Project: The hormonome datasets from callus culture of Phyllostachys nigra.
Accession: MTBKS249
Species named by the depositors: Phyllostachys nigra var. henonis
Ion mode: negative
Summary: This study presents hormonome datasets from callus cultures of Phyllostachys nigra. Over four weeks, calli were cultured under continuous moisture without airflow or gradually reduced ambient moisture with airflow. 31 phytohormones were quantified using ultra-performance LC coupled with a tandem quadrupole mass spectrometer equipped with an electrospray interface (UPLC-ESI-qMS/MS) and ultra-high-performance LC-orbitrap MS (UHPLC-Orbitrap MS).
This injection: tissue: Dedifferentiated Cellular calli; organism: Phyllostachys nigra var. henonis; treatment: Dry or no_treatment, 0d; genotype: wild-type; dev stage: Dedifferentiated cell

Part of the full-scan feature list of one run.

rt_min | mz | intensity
6.08 | 291.073 | 2.7e3
6.11 | 289.112 | 2.4e3
6.13 | 291.091 | 7.8e4
6.15 | 291.181 | 5.8e4
6.16 | 291.172 | 9.0e3
6.17 | 289.166 | 5.6e5
6.18 | 291.197 | 2.8e3
6.24 | 289.180 | 1.3e3
6.27 | 291.099 | 2.9e4
6.30 | 291.160 | 1.5e3
6.36 | 289.113 | 3.1e4
6.36 | 291.063 | 5.1e3
6.37 | 289.093 | 2.6e4
6.38 | 289.058 | 4.4e3
6.40 | 291.181 | 5.6e4
6.41 | 289.075 | 3.9e3
6.43 | 291.108 | 5.2e4
6.44 | 289.120 | 1.0e4
6.44 | 289.084 | 7.9e3
6.44 | 289.142 | 1.3e3
6.44 | 291.145 | 3.4e4
6.47 | 289.166 | 3.4e5
6.47 | 291.091 | 2.9e5
6.48 | 289.130 | 1.9e5
6.55 | 289.104 | 2.4e4
6.59 | 291.160 | 1.8e3
6.61 | 290.988 | 2.3e3
6.61 | 291.128 | 2.6e3
6.63 | 289.166 | 4.4e5
6.63 | 291.171 | 7.2e3
6.64 | 291.052 | 2.0e3
6.66 | 289.075 | 4.3e3
6.70 | 289.104 | 2.4e4
6.72 | 291.008 | 1.5e3
6.73 | 289.049 | 1.6e3
6.80 | 289.104 | 1.2e3
6.82 | 289.112 | 2.8e3
6.85 | 291.127 | 1.4e3
6.86 | 289.120 | 2.3e4
6.88 | 289.130 | 1.5e5
6.89 | 291.096 | 6.7e5
6.91 | 289.083 | 3.6e4
6.92 | 291.064 | 8.2e3
6.95 | 291.145 | 1.2e5
6.95 | 289.104 | 5.8e4
6.99 | 291.009 | 1.7e3
7.01 | 291.044 | 1.8e3
7.04 | 291.091 | 4.5e4
7.05 | 289.076 | 6.9e4
7.07 | 291.160 | 2.2e3
7.07 | 291.052 | 2.0e3
7.07 | 291.135 | 1.1e4
7.10 | 291.123 | 2.5e3
7.12 | 289.092 | 1.6e5
7.15 | 289.112 | 2.3e3
7.16 | 291.160 | 1.9e3
7.16 | 289.105 | 1.9e3
7.18 | 289.049 | 2.6e3
7.19 | 291.181 | 7.4e4
7.23 | 291.145 | 1.6e5
7.26 | 289.130 | 2.3e5
7.26 | 291.171 | 1.6e4
7.27 | 289.166 | 9.0e5
7.28 | 291.099 | 3.4e4
7.31 | 289.069 | 3.1e3
7.32 | 289.062 | 1.9e4
7.32 | 289.103 | 4.5e3
7.35 | 289.083 | 1.0e5
7.36 | 291.091 | 8.9e4
7.39 | 289.120 | 2.6e4
7.39 | 290.988 | 1.7e3
7.44 | 289.071 | 1.4e3
7.45 | 291.072 | 2.1e3
7.55 | 137.044 | 3.3e4
7.55 | 140.986 | 2.1e4
7.56 | 137.049 | 5.5e3
7.57 | 141.056 | 2.1e4
7.58 | 141.092 | 1.1e4
7.59 | 137.036 | 2.6e3
7.61 | 140.986 | 3.2e4
7.63 | 137.004 | 1.8e3
7.63 | 141.017 | 3.8e4
7.63 | 140.986 | 3.2e4
7.67 | 140.986 | 3.4e4
7.68 | 137.020 | 2.3e4
7.70 | 137.044 | 4.1e3
7.71 | 140.986 | 3.0e4
7.77 | 137.097 | 1.3e3
7.78 | 141.050 | 5.0e3
7.79 | 137.036 | 2.6e3
7.80 | 137.020 | 2.9e3
7.84 | 137.024 | 1.5e5
7.84 | 140.986 | 3.4e4
7.84 | 141.056 | 1.3e4
7.90 | 137.061 | 3.9e3
7.91 | 141.067 | 5.3e2
7.95 | 137.061 | 3.0e3
7.95 | 136.974 | 1.7e3
7.97 | 140.986 | 3.5e4
7.98 | 136.991 | 2.1e3
8.00 | 140.986 | 3.5e4
8.02 | 137.036 | 2.7e3
8.04 | 137.061 | 7.8e3
8.04 | 137.020 | 1.5e3
8.04 | 141.050 | 5.6e5
8.07 | 141.068 | 8.1e2
8.08 | 141.044 | 2.9e3
8.08 | 141.070 | 8.7e2
8.12 | 137.024 | 2.7e5
8.12 | 140.986 | 3.5e4
8.15 | 141.031 | 4.0e3
8.18 | 140.986 | 3.7e4
8.21 | 140.986 | 3.5e4
8.23 | 137.061 | 3.9e3
8.25 | 136.999 | 1.5e3
8.29 | 137.097 | 3.1e3
8.30 | 141.092 | 1.5e4
8.34 | 137.044 | 2.1e3
8.38 | 140.986 | 2.8e4
8.38 | 141.056 | 2.6e4
8.41 | 137.004 | 8.9e2
8.44 | 141.031 | 4.0e3
8.45 | 140.986 | 3.1e4
8.47 | 137.052 | 1.3e3
8.47 | 141.067 | 4.4e2
8.51 | 141.002 | 6.6e3
8.51 | 137.049 | 2.1e3
8.55 | 140.986 | 3.8e4
8.56 | 137.036 | 3.1e3
8.58 | 140.986 | 3.7e4
8.58 | 137.044 | 2.6e3
8.62 | 141.038 | 2.8e3
8.62 | 141.092 | 1.9e4
8.66 | 137.004 | 1.1e3
8.68 | 141.019 | 1.5e4
8.69 | 141.056 | 1.1e4
8.69 | 137.024 | 9.1e4
8.72 | 347.161 | 6.7e4
8.72 | 347.227 | 1.3e4
8.73 | 347.117 | 2.1e4
8.76 | 349.105 | 3.7e4
8.77 | 349.115 | 1.7e4
8.78 | 347.147 | 1.4e4
8.79 | 349.224 | 2.1e4
8.80 | 349.058 | 2.8e3
8.81 | 347.172 | 2.2e5
8.82 | 349.187 | 9.7e4
8.84 | 347.089 | 8.6e3
8.85 | 347.162 | 5.2e4
8.85 | 347.190 | 1.2e4
8.89 | 349.151 | 1.8e5
8.96 | 348.970 | 1.2e4
8.96 | 347.038 | 1.7e3
8.97 | 349.058 | 2.3e3
8.99 | 347.078 | 3.8e3
9.04 | 347.191 | 1.8e5
9.07 | 349.163 | 2.5e6
9.08 | 347.227 | 1.4e4
9.10 | 349.223 | 5.7e4
9.12 | 347.115 | 3.8e4
9.15 | 347.038 | 1.9e3
9.17 | 347.055 | 1.5e3
9.21 | 347.125 | 2.7e4
9.23 | 349.094 | 1.5e6
9.24 | 346.995 | 8.6e4
9.30 | 349.051 | 2.8e3
9.31 | 347.078 | 6.8e3
9.31 | 346.962 | 5.8e3
9.41 | 349.131 | 1.0e4
9.41 | 347.126 | 3.3e5
9.43 | 349.141 | 3.2e4
9.43 | 347.135 | 4.5e5
9.46 | 347.162 | 8.8e3
9.48 | 347.198 | 5.4e3
9.50 | 347.115 | 1.4e4
9.53 | 174.085 | 5.2e3
9.57 | 179.083 | 1.5e3
9.59 | 174.077 | 7.2e2
9.62 | 179.108 | 1.7e3
9.64 | 174.041 | 2.0e3
9.64 | 174.122 | 9.4e2
9.64 | 174.049 | 8.6e2
9.65 | 179.088 | 6.7e4
9.67 | 179.014 | 2.1e4
9.72 | 179.119 | 4.6e3
9.74 | 174.056 | 4.9e3
9.76 | 179.041 | 6.4e2
9.78 | 174.122 | 8.7e2
9.80 | 178.994 | 4.0e3
9.84 | 178.978 | 1.9e4
9.85 | 174.085 | 1.2e5
9.88 | 174.020 | 1.9e3
9.89 | 174.122 | 9.6e3
9.91 | 179.065 | 6.5e2
9.92 | 178.999 | 3.7e3
9.93 | 174.097 | 2.7e3
9.95 | 179.056 | 6.0e3
9.96 | 174.067 | 9.0e2
9.97 | 174.049 | 1.0e3
10.09 | 179.035 | 1.7e5
10.11 | 179.048 | 1.0e5
10.15 | 174.085 | 2.3e4
10.15 | 179.108 | 1.4e3
10.19 | 179.083 | 1.4e3
10.20 | 174.020 | 2.0e3
10.23 | 179.010 | 1.1e4
10.29 | 179.119 | 5.0e3
10.32 | 179.048 | 2.4e3
10.33 | 174.097 | 3.1e3
10.33 | 174.049 | 1.1e3
10.39 | 174.122 | 6.5e3
10.44 | 179.072 | 4.2e4
10.51 | 179.108 | 1.4e3
10.52 | 174.049 | 1.1e3
10.56 | 179.029 | 7.0e2
10.62 | 179.087 | 6.4e5
10.65 | 174.085 | 4.6e4
10.69 | 174.110 | 1.2e3
10.70 | 179.030 | 6.5e2
10.72 | 174.049 | 9.4e2
10.74 | 179.066 | 7.7e2
10.75 | 174.056 | 2.4e4
10.77 | 179.083 | 9.7e2
10.78 | 179.056 | 5.1e3
10.81 | 174.049 | 1.2e3
10.89 | 179.108 | 1.5e3
10.91 | 179.066 | 5.5e2
10.94 | 179.083 | 8.1e2
11.03 | 179.071 | 4.7e5
11.05 | 174.122 | 2.5e4
11.07 | 179.081 | 2.2e3
11.08 | 179.082 | 1.6e3
11.08 | 174.097 | 1.2e3
11.12 | 174.085 | 2.9e4
11.18 | 179.014 | 1.5e4
11.18 | 174.077 | 1.0e4
11.19 | 179.046 | 2.4e3
11.20 | 179.029 | 6.4e2
11.23 | 179.071 | 4.7e5
11.25 | 174.049 | 8.5e2
11.26 | 179.108 | 1.7e3
11.33 | 174.122 | 2.1e4
11.36 | 179.023 | 1.7e3
11.37 | 174.020 | 1.6e3
11.40 | 179.035 | 1.3e6
11.42 | 174.077 | 1.0e3
11.44 | 179.045 | 5.6e3
11.44 | 179.062 | 2.0e3
11.48 | 174.077 | 6.6e2
11.49 | 179.056 | 5.7e3
11.49 | 179.108 | 1.5e3
11.52 | 263.150 | 5.6e3
11.54 | 263.087 | 6.7e3
11.54 | 269.114 | 1.4e3
11.55 | 263.140 | 1.6e3
11.56 | 263.112 | 6.1e3
11.56 | 263.129 | 5.5e3
11.63 | 263.056 | 6.5e3
11.67 | 263.093 | 5.3e4
11.72 | 263.104 | 1.9e4
11.72 | 263.035 | 3.6e3
11.76 | 269.088 | 6.7e3
11.77 | 269.114 | 1.3e3
11.80 | 269.005 | 9.9e2
11.81 | 263.050 | 1.0e3
11.82 | 263.140 | 5.5e3
11.82 | 269.150 | 4.0e3
11.84 | 269.059 | 3.3e3
11.89 | 269.158 | 1.9e3
11.90 | 262.935 | 9.9e2
11.92 | 269.151 | 1.8e3
11.93 | 269.249 | 2.5e3
11.94 | 262.992 | 1.2e3
11.97 | 263.124 | 5.8e3
11.97 | 269.059 | 1.2e3
12.03 | 269.151 | 3.0e3
12.04 | 269.159 | 1.3e3
12.07 | 263.092 | 2.7e4
12.08 | 269.167 | 7.2e3
12.09 | 269.067 | 1.1e4
12.11 | 263.050 | 1.2e3
12.12 | 269.212 | 7.2e3
12.14 | 269.093 | 2.3e4
12.14 | 269.115 | 6.7e3
12.15 | 263.129 | 5.9e4
12.19 | 263.140 | 4.0e3
12.21 | 269.103 | 2.5e5
12.22 | 263.087 | 7.1e3
12.24 | 263.041 | 1.3e3
12.27 | 269.115 | 3.1e3
12.28 | 263.035 | 1.9e3
12.30 | 269.176 | 1.6e4
12.31 | 269.088 | 6.8e3
12.32 | 269.123 | 1.2e4
12.34 | 269.059 | 3.2e3
12.34 | 263.150 | 3.3e4
12.38 | 262.934 | 9.2e2
12.38 | 269.115 | 1.2e3
12.41 | 269.093 | 1.0e5
12.43 | 269.159 | 2.2e5
12.47 | 263.104 | 6.0e5
12.49 | 269.151 | 1.7e4
12.53 | 263.140 | 6.2e3
12.53 | 269.067 | 1.2e4
12.56 | 269.249 | 1.7e3
12.57 | 269.115 | 1.6e3
12.61 | 263.092 | 7.5e5
12.64 | 269.176 | 1.2e4
12.69 | 263.069 | 1.4e4
12.71 | 269.151 | 2.0e4
12.71 | 269.059 | 3.1e3
12.77 | 269.046 | 1.7e3
12.81 | 263.150 | 8.3e3
12.83 | 263.077 | 1.3e4
12.85 | 262.993 | 1.3e3
12.88 | 263.129 | 5.1e4
12.92 | 262.993 | 1.2e3
12.92 | 269.176 | 9.0e4
12.93 | 263.041 | 1.6e3
12.95 | 263.035 | 1.9e3
12.96 | 269.060 | 4.2e3
12.97 | 269.130 | 1.2e4
12.99 | 269.103 | 5.8e4
13.01 | 263.035 | 1.6e3
13.05 | 262.976 | 1.5e3
13.06 | 263.140 | 2.0e3
13.08 | 269.166 | 1.1e6
13.11 | 263.069 | 2.6e3
13.12 | 269.175 | 7.5e4
13.13 | 263.129 | 1.1e6
13.16 | 269.006 | 1.2e3
13.17 | 269.025 | 1.6e3
13.18 | 263.041 | 3.3e3
13.20 | 263.025 | 3.9e3
13.21 | 269.139 | 4.5e5
13.24 | 263.105 | 1.4e4
13.26 | 269.059 | 3.2e3
13.30 | 268.999 | 6.4e4
13.34 | 269.123 | 8.5e3
13.34 | 269.151 | 2.8e3
13.35 | 269.067 | 7.5e3
13.38 | 263.035 | 1.4e3
13.38 | 269.176 | 6.2e4
13.42 | 269.159 | 1.7e4
13.43 | 263.069 | 5.2e3
13.45 | 269.166 | 2.2e3
13.48 | 263.124 | 3.1e3
13.49 | 263.140 | 1.9e3
13.51 | 263.056 | 5.9e3
13.53 | 263.041 | 2.0e3
13.55 | 268.999 | 2.7e4
13.55 | 269.080 | 5.9e3
13.58 | 269.088 | 1.1e4
13.58 | 269.151 | 3.0e3
13.63 | 269.006 | 1.1e3
13.65 | 263.035 | 1.2e3
13.66 | 269.176 | 4.4e4
13.69 | 263.165 | 1.0e3
13.70 | 269.115 | 7.0e3
13.70 | 263.069 | 3.3e3
13.74 | 262.988 | 1.3e4
13.74 | 269.005 | 1.4e3
13.74 | 269.168 | 1.3e3
13.75 | 269.123 | 2.4e3
13.76 | 263.149 | 4.2e3
13.76 | 269.094 | 5.3e3
13.78 | 269.151 | 3.0e3
13.78 | 263.049 | 1.6e3
13.82 | 269.249 | 1.1e3
13.86 | 263.165 | 9.3e2
13.88 | 269.082 | 1.2e5
13.89 | 269.176 | 4.3e4
13.89 | 262.993 | 1.5e3
13.91 | 269.035 | 1.7e3
13.95 | 269.123 | 4.9e3
14.00 | 269.059 | 3.5e3
14.02 | 263.041 | 2.2e3
14.09 | 268.999 | 1.2e4
14.12 | 263.140 | 3.3e3
14.12 | 269.139 | 1.8e5
14.15 | 263.087 | 9.9e3
14.17 | 263.041 | 1.6e3
14.21 | 269.249 | 1.9e3
14.23 | 263.068 | 1.3e3
14.24 | 269.123 | 1.8e3
14.26 | 262.993 | 1.3e3
14.27 | 269.103 | 2.7e4
14.27 | 263.035 | 1.1e3
14.29 | 269.176 | 3.6e5
14.30 | 263.177 | 1.1e3
14.33 | 263.150 | 2.3e3
14.34 | 263.104 | 1.4e4
14.35 | 269.082 | 1.4e3
14.38 | 269.017 | 2.3e3
14.40 | 263.113 | 2.4e3
14.40 | 262.993 | 1.8e3
14.40 | 269.032 | 1.5e3
14.41 | 269.082 | 1.9e3
14.42 | 263.041 | 1.6e3
14.43 | 269.059 | 1.5e3
